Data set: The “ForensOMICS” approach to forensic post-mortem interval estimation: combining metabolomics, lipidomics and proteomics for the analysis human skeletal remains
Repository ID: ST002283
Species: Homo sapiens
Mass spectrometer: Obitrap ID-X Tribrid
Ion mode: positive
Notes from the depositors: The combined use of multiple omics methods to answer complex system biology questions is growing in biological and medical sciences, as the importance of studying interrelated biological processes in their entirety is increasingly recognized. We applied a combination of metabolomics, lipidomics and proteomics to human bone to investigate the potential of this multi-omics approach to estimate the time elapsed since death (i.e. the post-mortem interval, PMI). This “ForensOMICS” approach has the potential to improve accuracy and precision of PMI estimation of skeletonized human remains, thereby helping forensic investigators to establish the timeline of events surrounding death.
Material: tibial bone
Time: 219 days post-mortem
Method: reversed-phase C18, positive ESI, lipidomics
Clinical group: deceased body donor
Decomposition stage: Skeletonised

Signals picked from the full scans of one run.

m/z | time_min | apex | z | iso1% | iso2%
406.2799 | 2.14 | 2.0e5 | - | - | -
464.3732 | 2.14 | 1.9e5 | - | - | -
760.4761 | 2.15 | 4.7e5 | - | - | -
488.3584 | 2.15 | 4.5e5 | - | - | -
371.3271 | 2.15 | 4.0e5 | - | - | -
463.3427 | 2.15 | 3.9e5 | 2 | 43 | -
908.6495 | 2.15 | 3.9e5 | 1 | 68 | -
484.3836 | 2.15 | 3.8e5 | - | - | -
694.5195 | 2.15 | 3.7e5 | - | - | -
964.7118 | 2.15 | 3.6e5 | - | - | -
554.4617 | 2.15 | 3.6e5 | - | - | -
614.4472 | 2.15 | 3.6e5 | - | - | -
440.3580 | 2.15 | 3.6e5 | - | - | -
1147.7094 | 2.15 | 3.4e5 | - | - | -
1140.8172 | 2.15 | 3.3e5 | - | - | -
1009.7417 | 2.15 | 3.0e5 | - | - | -
466.3737 | 2.15 | 3.0e5 | - | - | -
815.5331 | 2.15 | 2.6e5 | - | - | -
469.3606 | 2.15 | 2.6e5 | 2 | 74 | -
952.6753 | 2.15 | 2.6e5 | - | - | -
436.3995 | 2.15 | 2.5e5 | - | - | -
862.5259 | 2.15 | 2.5e5 | - | - | -
739.5355 | 2.15 | 2.3e5 | - | - | -
487.3603 | 2.15 | 2.3e5 | - | - | -
470.8523 | 2.15 | 2.2e5 | - | - | -
817.6419 | 2.15 | 2.1e5 | - | - | -
630.4760 | 2.15 | 2.0e5 | - | - | -
674.5015 | 2.15 | 1.9e5 | - | - | -
524.4515 | 2.15 | 1.8e5 | - | - | -
568.4775 | 2.15 | 1.7e5 | - | - | -
511.4395 | 2.15 | 1.6e5 | - | - | -
738.5728 | 2.16 | 2.6e5 | - | - | -
1154.7184 | 2.17 | 2.7e5 | - | - | -
696.5334 | 2.17 | 2.1e5 | - | - | -
877.6628 | 2.17 | 1.7e5 | - | - | -
820.5973 | 2.20 | 7.8e5 | 1 | 25 | -
520.3550 | 2.20 | 7.3e5 | 1 | 23 | -
695.5301 | 2.20 | 5.8e5 | - | - | -
740.5885 | 2.20 | 5.6e5 | 1 | 59 | -
878.6393 | 2.20 | 5.6e5 | 1 | 31 | -
